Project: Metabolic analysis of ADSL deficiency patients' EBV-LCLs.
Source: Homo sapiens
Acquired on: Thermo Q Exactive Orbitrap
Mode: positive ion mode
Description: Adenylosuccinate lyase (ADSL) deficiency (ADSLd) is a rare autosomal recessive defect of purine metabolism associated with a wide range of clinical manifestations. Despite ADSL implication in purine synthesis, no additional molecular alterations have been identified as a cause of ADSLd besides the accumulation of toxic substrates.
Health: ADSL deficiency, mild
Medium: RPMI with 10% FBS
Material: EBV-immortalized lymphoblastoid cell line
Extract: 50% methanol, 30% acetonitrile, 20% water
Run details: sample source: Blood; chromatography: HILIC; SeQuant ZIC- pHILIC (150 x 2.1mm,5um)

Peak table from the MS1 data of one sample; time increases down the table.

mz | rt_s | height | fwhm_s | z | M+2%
184.097 | 99 | 2.5e5 | 11 | - | -
190.098 | 99 | 2.5e5 | 14 | - | -
196.097 | 99 | 2.5e5 | 9 | - | -
206.140 | 99 | 2.4e5 | 10 | - | -
215.139 | 99 | 2.0e5 | 9 | - | -
133.086 | 99 | 1.8e5 | 8 | - | -
213.113 | 100 | 6.3e5 | 20 | - | -
142.086 | 100 | 3.4e5 | 16 | - | -
127.087 | 100 | 2.7e5 | 15 | - | -
244.118 | 100 | 2.6e5 | 15 | - | -
198.124 | 100 | 2.5e5 | 9 | - | -
72.044 | 100 | 2.4e5 | 6 | - | -
155.070 | 100 | 2.2e5 | 9 | - | -
218.102 | 100 | 1.8e5 | 10 | - | -
180.044 | 102 | 4.3e5 | 21 | - | -
128.071 | 102 | 3.8e5 | 21 | - | -
156.081 | 102 | 3.0e5 | 9 | - | -
164.067 | 102 | 2.9e5 | 25 | - | -
154.086 | 102 | 2.2e5 | 9 | - | -
176.092 | 102 | 2.1e5 | 10 | - | -
204.087 | 102 | 1.8e5 | 19 | - | -
129.066 | 102 | 1.7e5 | 39 | - | -
167.081 | 102 | 1.7e5 | 6 | - | -
157.170 | 103 | 5.6e5 | 52 | - | -
145.097 | 103 | 4.5e5 | 11 | - | -
202.107 | 103 | 3.8e5 | 18 | - | -
213.094 | 103 | 3.6e5 | 24 | - | -
193.095 | 103 | 3.3e5 | 15 | - | -
725.557 | 103 | 2.9e5 | 28 | - | -
112.087 | 103 | 2.8e5 | 20 | - | -
494.347 | 103 | 2.7e5 | 19 | - | -
187.108 | 103 | 2.4e5 | 14 | - | -
127.050 | 103 | 2.1e5 | 25 | - | -
203.103 | 103 | 2.0e5 | 23 | - | -
173.092 | 103 | 1.9e5 | 16 | - | -
123.040 | 103 | 1.9e5 | 29 | - | -
141.066 | 103 | 1.7e5 | 28 | - | -
805.554 | 103 | 1.5e5 | 21 | - | -
215.103 | 103 | 1.4e5 | 16 | - | -
702.563 | 103 | 1.4e5 | 15 | - | -
242.100 | 104 | 8.4e5 | 9 | - | -
315.158 | 104 | 5.1e5 | 18 | - | -
344.034 | 104 | 2.0e5 | 53 | - | -
124.076 | 104 | 1.6e5 | 8 | - | -
174.076 | 104 | 1.4e5 | 9 | - | -
212.087 | 106 | 5.2e5 | 20 | - | -
288.225 | 106 | 1.7e5 | 13 | - | -
245.149 | 106 | 1.5e5 | 9 | - | -
401.195 | 106 | 1.5e5 | 6 | - | -
858.598 | 106 | 1.3e5 | 10 | - | -
611.184 | 106 | 1.3e5 | 18 | - | -
856.582 | 106 | 1.3e5 | 9 | - | -
78.174 | 106 | 8.2e4 | 10 | - | -
97.991 | 107 | 3.0e5 | 23 | - | -
235.913 | 107 | 2.0e5 | 13 | - | -
94.065 | 107 | 1.8e5 | 9 | - | -
824.613 | 107 | 1.5e5 | 16 | - | -
352.132 | 107 | 1.2e5 | 14 | - | -
86.060 | 108 | 6.6e5 | 30 | - | -
250.051 | 108 | 6.3e5 | 44 | - | -
146.081 | 108 | 2.5e5 | 24 | - | -
215.094 | 108 | 2.2e5 | 18 | - | -
198.087 | 108 | 1.8e5 | 8 | - | -
213.148 | 108 | 1.4e5 | 20 | - | -
497.343 | 108 | 1.3e5 | 21 | - | -
664.526 | 108 | 1.3e5 | 9 | - | -
239.128 | 108 | 1.2e5 | 35 | - | -
367.336 | 109 | 2.8e5 | 20 | - | -
275.103 | 109 | 2.5e5 | 30 | - | -
233.915 | 109 | 1.9e5 | 20 | - | -
384.207 | 109 | 1.6e5 | 18 | - | -
212.078 | 109 | 1.2e5 | 18 | - | -
398.262 | 109 | 1.1e5 | 14 | - | -
225.148 | 109 | 1.1e5 | 43 | - | -
216.066 | 111 | 8.1e5 | 29 | - | -
445.164 | 111 | 3.3e5 | 21 | - | -
152.047 | 111 | 2.8e5 | 24 | - | -
386.378 | 111 | 2.2e5 | 15 | - | -
346.031 | 111 | 2.1e5 | 58 | - | -
212.064 | 111 | 1.9e5 | 11 | - | -
186.124 | 111 | 1.7e5 | 20 | - | -
387.180 | 111 | 1.6e5 | 26 | - | -
820.582 | 111 | 1.3e5 | 9 | - | -
186.076 | 112 | 2.5e5 | 20 | - | -
195.138 | 112 | 1.7e5 | 19 | - | -
420.244 | 112 | 1.5e5 | 19 | - | -
205.086 | 112 | 1.4e5 | 29 | - | -
121.101 | 112 | 1.2e5 | 8 | - | -
449.348 | 112 | 1.0e5 | 15 | - | -
241.143 | 116 | 9.2e4 | 23 | - | -
211.169 | 116 | 8.0e4 | 15 | - | -
94.065 | 117 | 1.6e5 | 63 | - | -
224.186 | 117 | 1.5e5 | 26 | - | -
176.070 | 117 | 1.4e5 | 20 | - | -
251.164 | 117 | 1.3e5 | 14 | - | -
428.312 | 117 | 1.3e5 | 19 | - | -
371.327 | 117 | 1.2e5 | 13 | - | -
336.109 | 117 | 1.2e5 | 9 | - | -
292.175 | 117 | 1.1e5 | 8 | - | -
255.159 | 117 | 1.1e5 | 11 | - | -
169.122 | 117 | 1.1e5 | 16 | - | -
276.180 | 117 | 8.0e4 | 9 | - | -
253.154 | 118 | 7.3e5 | 38 | - | -
276.159 | 118 | 1.0e5 | 23 | - | -
193.122 | 118 | 1.0e5 | 24 | - | -
200.164 | 118 | 1.0e5 | 16 | - | -
113.060 | 118 | 8.9e4 | 20 | - | -
262.165 | 119 | 2.1e5 | 19 | - | -
332.999 | 119 | 1.9e5 | 179 | - | -
179.107 | 119 | 1.4e5 | 14 | - | -
300.180 | 119 | 1.1e5 | 11 | - | -
315.174 | 121 | 4.1e5 | 31 | 1 | -
332.005 | 121 | 1.7e5 | 51 | - | -
211.133 | 121 | 1.6e5 | 29 | - | -
139.112 | 121 | 1.3e5 | 23 | - | -
199.133 | 121 | 1.2e5 | 34 | - | -
434.339 | 121 | 1.1e5 | 14 | - | -
520.333 | 121 | 9.8e4 | 18 | - | -
148.112 | 122 | 2.4e5 | 36 | - | -
282.279 | 122 | 1.7e5 | 31 | - | -
185.117 | 122 | 1.6e5 | 31 | - | -
196.112 | 122 | 1.6e5 | 26 | - | -
164.074 | 122 | 1.4e5 | 25 | - | -
414.295 | 122 | 1.4e5 | 10 | - | -
304.175 | 122 | 1.2e5 | 26 | - | -
288.253 | 122 | 1.2e5 | 38 | - | -
288.289 | 123 | 1.9e5 | 30 | - | -
227.128 | 123 | 1.4e5 | 31 | - | -
199.096 | 123 | 1.2e5 | 9 | - | -
325.248 | 123 | 1.0e5 | 11 | - | -
216.159 | 123 | 8.9e4 | 15 | - | -
275.136 | 124 | 1.4e5 | 26 | - | -
95.085 | 124 | 1.2e5 | 18 | - | -
283.175 | 124 | 1.2e5 | 25 | - | -
125.096 | 124 | 9.3e4 | 20 | - | -
256.154 | 124 | 9.3e4 | 19 | - | -
302.196 | 126 | 4.1e5 | 19 | - | -
263.081 | 126 | 1.6e5 | 33 | - | -
202.086 | 126 | 1.0e5 | 19 | - | -
223.133 | 126 | 9.8e4 | 23 | - | -
254.158 | 127 | 1.2e5 | 31 | - | -
248.150 | 127 | 1.1e5 | 29 | - | -
201.112 | 127 | 1.1e5 | 15 | - | -
298.274 | 131 | 2.1e5 | 20 | - | -
196.133 | 131 | 9.4e4 | 13 | - | -
300.289 | 132 | 4.6e5 | 24 | 1 | -
256.175 | 132 | 2.4e5 | 28 | - | -
121.101 | 132 | 8.6e4 | 6 | - | -
133.076 | 133 | 1.9e5 | 25 | - | -
212.149 | 133 | 1.3e5 | 14 | - | -
192.102 | 133 | 1.1e5 | 10 | - | -
117.091 | 133 | 1.0e5 | 18 | - | -
184.097 | 133 | 9.2e4 | 15 | - | -
272.258 | 133 | 8.7e4 | 6 | - | -
183.113 | 134 | 9.3e4 | 10 | - | -
152.107 | 136 | 3.4e5 | 13 | - | -
212.127 | 136 | 2.2e5 | 7 | - | -
202.123 | 136 | 1.0e5 | 11 | - | -
84.044 | 136 | 1.0e5 | 18 | - | -
90.055 | 136 | 9.9e4 | 16 | - | -
271.074 | 137 | 7.7e5 | 14 | 1 | -
110.060 | 137 | 4.4e5 | 15 | - | -
139.018 | 137 | 3.8e5 | 6 | - | -
120.102 | 137 | 3.5e5 | 9 | - | -
208.133 | 137 | 3.2e5 | 24 | - | -
173.078 | 137 | 3.0e5 | 13 | - | -
163.123 | 137 | 2.7e5 | 12 | - | -
177.063 | 137 | 2.7e5 | 11 | - | -
108.081 | 137 | 2.4e5 | 70 | - | -
103.955 | 137 | 2.1e5 | 136 | - | -
72.044 | 137 | 2.0e5 | 23 | - | -
221.170 | 137 | 1.8e5 | 6 | - | -
140.107 | 137 | 1.7e5 | 29 | - | -
133.086 | 137 | 1.7e5 | 10 | - | -
89.060 | 137 | 1.5e5 | 18 | - | -
101.107 | 137 | 1.4e5 | 39 | - | -
212.106 | 137 | 1.3e5 | 14 | - | -
208.154 | 137 | 1.2e5 | 23 | - | -
123.060 | 137 | 1.2e5 | 10 | - | -
231.185 | 137 | 1.2e5 | 7 | - | -
298.096 | 137 | 1.2e5 | 14 | - | -
127.075 | 137 | 1.1e5 | 25 | - | -
107.070 | 137 | 1.1e5 | 36 | - | -
199.096 | 137 | 1.1e5 | 7 | - | -
162.112 | 137 | 1.0e5 | 14 | - | -
150.091 | 137 | 9.8e4 | 20 | - | -
105.953 | 137 | 9.6e4 | 20 | - | -
219.097 | 137 | 9.4e4 | 9 | - | -
192.159 | 137 | 9.4e4 | 6 | - | -
164.070 | 137 | 9.3e4 | 11 | - | -
225.110 | 137 | 9.0e4 | 10 | - | -
106.086 | 137 | 8.8e4 | 24 | - | -
264.144 | 137 | 8.5e4 | 6 | - | -
275.258 | 137 | 8.2e4 | 29 | - | -
245.149 | 137 | 8.0e4 | 15 | - | -
113.071 | 137 | 8.0e4 | 7 | - | -
168.123 | 138 | 8.4e5 | 11 | - | -
152.071 | 138 | 5.5e5 | 10 | - | -
131.118 | 138 | 4.7e5 | 16 | - | -
170.117 | 138 | 4.3e5 | 11 | - | -
192.069 | 138 | 3.7e5 | 8 | - | -
225.134 | 138 | 2.7e5 | 8 | - | -
242.100 | 138 | 2.6e5 | 13 | - | -
144.065 | 138 | 2.4e5 | 14 | - | -
134.081 | 138 | 2.3e5 | 24 | - | -
247.166 | 138 | 2.3e5 | 9 | - | -
124.076 | 138 | 2.2e5 | 13 | - | -
194.081 | 138 | 1.5e5 | 6 | - | -
123.050 | 138 | 1.5e5 | 16 | - | -
272.185 | 138 | 1.4e5 | 30 | - | -
172.089 | 138 | 1.3e5 | 10 | - | -
271.115 | 138 | 1.2e5 | 21 | - | -
210.112 | 138 | 1.2e5 | 14 | - | -
213.123 | 138 | 1.1e5 | 10 | - | -
109.076 | 138 | 1.1e5 | 26 | - | -
172.104 | 138 | 1.0e5 | 5 | - | -
169.097 | 138 | 9.6e4 | 9 | - | -
212.033 | 138 | 9.3e4 | 13 | - | -
234.918 | 139 | 4.2e5 | 26 | - | -
97.991 | 139 | 9.2e4 | 10 | - | -
168.946 | 141 | 3.5e5 | 26 | - | -
274.910 | 141 | 1.8e5 | 26 | - | -
193.094 | 141 | 1.0e5 | 5 | - | -
296.918 | 141 | 9.5e4 | 21 | - | -
115.123 | 142 | 8.5e4 | 26 | - | -
132.065 | 142 | 8.3e4 | 16 | - | -
120.065 | 143 | 1.0e5 | 9 | - | -
220.182 | 144 | 1.0e5 | 14 | - | -
144.927 | 146 | 1.9e5 | 98 | - | -
365.207 | 146 | 1.1e5 | 34 | - | -
256.059 | 146 | 1.0e5 | 26 | - | -
537.166 | 146 | 8.1e4 | 16 | - | -
350.326 | 147 | 3.0e5 | 57 | - | -
276.196 | 147 | 1.8e5 | 69 | - | -
242.158 | 147 | 1.3e5 | 13 | - | -
224.186 | 147 | 1.2e5 | 11 | - | -
188.958 | 147 | 1.1e5 | 34 | - | -
414.260 | 147 | 9.6e4 | 10 | - | -
177.055 | 147 | 8.2e4 | 14 | - | -
215.125 | 148 | 4.4e5 | 13 | - | -
273.167 | 148 | 4.3e5 | 13 | - | -
120.102 | 148 | 3.7e5 | 16 | - | -
102.128 | 148 | 2.9e5 | 64 | - | -
250.988 | 148 | 1.7e5 | 14 | - | -
336.310 | 148 | 1.2e5 | 18 | - | -
223.169 | 148 | 1.1e5 | 36 | - | -
237.169 | 148 | 1.1e5 | 49 | - | -
83.061 | 148 | 1.0e5 | 19 | - | -
360.047 | 148 | 8.4e4 | 28 | - | -
439.382 | 149 | 1.5e5 | 15 | - | -
358.050 | 149 | 1.1e5 | 13 | - | -
405.199 | 151 | 5.5e5 | 81 | 1 | -
512.415 | 151 | 1.5e5 | 64 | - | -
221.170 | 151 | 1.4e5 | 9 | - | -
180.159 | 151 | 1.0e5 | 10 | - | -
701.558 | 151 | 8.9e4 | 6 | - | -
527.435 | 151 | 8.7e4 | 10 | - | -
394.352 | 152 | 4.7e5 | 60 | - | -
249.134 | 152 | 4.5e5 | 20 | 1 | -
332.185 | 152 | 4.1e5 | 91 | - | -
482.405 | 152 | 3.6e5 | 84 | - | -
205.108 | 152 | 3.4e5 | 11 | - | -
208.108 | 152 | 3.2e5 | 20 | - | -
151.032 | 152 | 3.2e5 | 9 | - | -
354.285 | 152 | 2.7e5 | 36 | - | -
383.217 | 152 | 2.3e5 | 107 | - | -
335.157 | 152 | 2.1e5 | 19 | - | -
364.342 | 152 | 1.9e5 | 112 | - | -
496.421 | 152 | 1.9e5 | 70 | - | -
353.936 | 152 | 1.2e5 | 10 | - | -
264.159 | 152 | 1.1e5 | 40 | - | -
273.134 | 152 | 1.1e5 | 18 | - | -
237.196 | 152 | 9.0e4 | 13 | - | -
336.180 | 152 | 8.9e4 | 10 | - | -
314.161 | 152 | 8.8e4 | 13 | - | -
190.097 | 153 | 8.4e5 | 8 | - | -
100.076 | 153 | 8.1e5 | 38 | 1 | -
400.244 | 153 | 7.2e5 | 33 | 1 | -
313.176 | 153 | 6.4e5 | 13 | - | -
151.123 | 153 | 5.8e5 | 253 | - | -
256.165 | 153 | 5.5e5 | 9 | - | -
123.092 | 153 | 4.7e5 | 11 | - | -
112.087 | 153 | 4.5e5 | 114 | - | -
244.191 | 153 | 4.4e5 | 6 | - | -
270.181 | 153 | 4.0e5 | 11 | - | -
125.107 | 153 | 4.0e5 | 18 | - | -
98.071 | 153 | 3.7e5 | 5 | - | -
240.170 | 153 | 3.6e5 | 8 | - | -
452.394 | 153 | 3.5e5 | 18 | - | -
193.134 | 153 | 3.2e5 | 13 | - | -
162.128 | 153 | 3.1e5 | 25 | - | -
271.166 | 153 | 2.9e5 | 31 | - | -
337.177 | 153 | 2.9e5 | 6 | - | -
191.081 | 153 | 2.8e5 | 9 | - | -
191.093 | 153 | 2.7e5 | 11 | - | -
237.911 | 153 | 2.5e5 | 16 | - | -
466.329 | 153 | 2.4e5 | 5 | - | -
208.119 | 153 | 2.0e5 | 9 | - | -
262.144 | 153 | 1.9e5 | 9 | - | -
371.327 | 153 | 1.8e5 | 5 | - | -
286.201 | 153 | 1.6e5 | 16 | - | -
312.192 | 153 | 1.5e5 | 13 | - | -
128.107 | 153 | 1.5e5 | 31 | - | -
201.160 | 153 | 1.4e5 | 9 | - | -
780.633 | 153 | 1.4e5 | 19 | - | -
212.165 | 153 | 1.3e5 | 9 | - | -
235.154 | 153 | 1.3e5 | 43 | - | -
338.161 | 153 | 1.3e5 | 10 | - | -
165.102 | 153 | 1.0e5 | 14 | - | -
196.133 | 153 | 9.6e4 | 7 | - | -
151.087 | 153 | 9.6e4 | 28 | - | -
156.113 | 153 | 9.1e4 | 15 | - | -
298.165 | 153 | 9.1e4 | 15 | - | -
288.144 | 153 | 8.9e4 | 30 | - | -
306.181 | 154 | 9.1e5 | 5 | - | -
228.123 | 154 | 8.5e5 | 6 | - | -
214.253 | 154 | 7.0e5 | 6 | - | -
524.371 | 154 | 6.7e5 | 5 | - | -
96.044 | 154 | 6.4e5 | 6 | - | -
482.324 | 154 | 5.5e5 | 5 | - | -
127.087 | 154 | 5.5e5 | 8 | - | -
280.165 | 154 | 5.1e5 | 6 | - | -
302.305 | 154 | 4.4e5 | 5 | - | -
522.355 | 154 | 3.8e5 | 5 | - | -
198.149 | 154 | 3.8e5 | 5 | - | -
226.180 | 154 | 3.8e5 | 8 | - | -
237.123 | 154 | 3.7e5 | 6 | - | -
295.166 | 154 | 3.2e5 | 14 | - | -
248.163 | 154 | 3.0e5 | 4 | - | -
252.159 | 154 | 2.9e5 | 6 | - | -
156.138 | 154 | 2.8e5 | 11 | - | -
226.144 | 154 | 2.6e5 | 5 | - | -
290.161 | 154 | 2.5e5 | 13 | - | -
342.202 | 154 | 2.4e5 | 9 | - | -
200.128 | 154 | 2.4e5 | 8 | - | -
216.159 | 154 | 2.3e5 | 5 | - | -
242.139 | 154 | 2.3e5 | 9 | - | -
302.147 | 154 | 2.1e5 | 8 | - | -
254.139 | 154 | 2.1e5 | 10 | - | -
111.055 | 154 | 2.0e5 | 124 | - | -
296.150 | 154 | 2.0e5 | 10 | - | -
210.170 | 154 | 1.8e5 | 19 | - | -
251.139 | 154 | 1.8e5 | 8 | - | -
211.108 | 154 | 1.8e5 | 8 | - | -
155.118 | 154 | 1.7e5 | 6 | - | -
215.093 | 154 | 1.7e5 | 14 | - | -
227.139 | 154 | 1.7e5 | 10 | - | -
246.133 | 154 | 1.7e5 | 5 | - | -
131.082 | 154 | 1.6e5 | 14 | - | -
183.113 | 154 | 1.6e5 | 13 | - | -
240.123 | 154 | 1.5e5 | 9 | - | -
238.144 | 154 | 1.5e5 | 8 | - | -
182.118 | 154 | 1.4e5 | 45 | - | -
209.092 | 154 | 1.4e5 | 9 | - | -
74.060 | 154 | 1.4e5 | 62 | - | -
226.107 | 154 | 1.4e5 | 11 | - | -
169.133 | 154 | 1.3e5 | 15 | - | -
243.134 | 154 | 1.3e5 | 6 | - | -
268.154 | 154 | 1.3e5 | 13 | - | -
197.128 | 154 | 1.2e5 | 5 | - | -
107.060 | 154 | 1.1e5 | 19 | - | -
299.160 | 154 | 1.1e5 | 11 | - | -
260.149 | 154 | 9.9e4 | 8 | - | -
250.165 | 154 | 9.2e4 | 18 | - | -
203.139 | 156 | 9.2e5 | 20 | - | -
290.269 | 156 | 9.2e5 | 5 | - | -
217.155 | 156 | 8.6e5 | 5 | - | -
215.139 | 156 | 7.0e5 | 6 | - | -
86.060 | 156 | 6.1e5 | 58 | - | -
146.060 | 156 | 5.9e5 | 6 | - | -
140.071 | 156 | 5.8e5 | 5 | - | -
164.092 | 156 | 5.5e5 | 5 | - | -
97.040 | 156 | 5.2e5 | 35 | - | -
231.170 | 156 | 5.1e5 | 6 | - | -
157.097 | 156 | 4.9e5 | 8 | - | -
173.092 | 156 | 4.7e5 | 6 | - | -
198.112 | 156 | 4.5e5 | 6 | - | -
174.055 | 156 | 4.2e5 | 6 | - | -
209.102 | 156 | 4.0e5 | 5 | - | -
142.123 | 156 | 3.9e5 | 6 | - | -
147.076 | 156 | 3.9e5 | 5 | - | -
244.263 | 156 | 3.8e5 | 4 | - | -
158.081 | 156 | 3.6e5 | 23 | - | -
154.086 | 156 | 3.5e5 | 6 | - | -
232.118 | 156 | 3.4e5 | 8 | - | -
456.125 | 156 | 3.3e5 | 4 | - | -
187.108 | 156 | 3.3e5 | 6 | - | -
138.055 | 156 | 3.1e5 | 6 | - | -
460.239 | 156 | 3.1e5 | 5 | - | -
142.086 | 156 | 2.9e5 | 19 | - | -
80.049 | 156 | 2.7e5 | 6 | - | -
314.180 | 156 | 2.7e5 | 6 | - | -
185.092 | 156 | 2.7e5 | 10 | - | -
169.097 | 156 | 2.7e5 | 11 | - | -
153.091 | 156 | 2.6e5 | 9 | - | -
402.233 | 156 | 2.6e5 | 5 | - | -
260.185 | 156 | 2.6e5 | 6 | - | -
451.053 | 156 | 2.6e5 | 5 | - | -
166.086 | 156 | 2.6e5 | 8 | - | -
199.108 | 156 | 2.5e5 | 6 | - | -
